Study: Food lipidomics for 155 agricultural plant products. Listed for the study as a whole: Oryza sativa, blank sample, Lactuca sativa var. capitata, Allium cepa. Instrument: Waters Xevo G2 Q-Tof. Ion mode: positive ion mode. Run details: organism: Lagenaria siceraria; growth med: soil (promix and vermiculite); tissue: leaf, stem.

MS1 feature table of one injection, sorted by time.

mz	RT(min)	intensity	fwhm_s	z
1101.8371	6.47	5.0e2	5	-
945.7694	6.47	4.2e2	11	-
708.6365	6.47	4.0e2	7	-
715.5642	6.47	4.0e2	10	-
756.5543	6.50	1.2e3	25	-
846.7071	6.50	9.4e2	11	-
1460.9947	6.50	8.6e2	11	-
898.7343	6.50	7.2e2	7	-
1100.8147	6.50	6.3e2	9	-
582.4503	6.50	5.8e2	6	-
535.4312	6.52	1.3e3	23	1
581.4325	6.52	1.2e3	8	-
691.5108	6.52	7.9e2	8	-
868.6824	6.52	6.9e2	9	-
897.7119	6.52	6.4e2	5	-
782.5793	6.52	6.0e2	12	-
824.6793	6.52	4.5e2	10	-
582.4808	6.52	4.2e2	18	-
721.6506	6.52	3.8e2	10	-
710.4602	6.52	3.8e2	14	-
859.7224	6.54	1.1e3	8	-
749.6296	6.54	6.0e2	14	-
823.6626	6.54	3.5e2	6	-
780.6303	6.56	1.1e3	13	1
784.6495	6.56	1.0e3	8	-
815.6894	6.56	6.2e2	6	-
824.6902	6.56	5.5e2	18	-
896.7253	6.56	5.3e2	10	-
783.5713	6.56	4.4e2	15	-
461.3820	6.56	3.4e2	9	-
155.1073	6.58	6.1e2	7	-
659.6027	6.58	5.1e2	12	-
774.6990	6.60	1.1e3	5	-
188.9577	6.60	9.1e2	25	-
338.3409	6.60	3.9e2	13	-
392.2889	6.60	3.6e2	10	-
751.6282	6.62	1.0e3	3	-
1445.9525	6.62	9.4e2	5	-
712.4759	6.62	7.3e2	8	-
787.6957	6.62	7.0e2	7	-
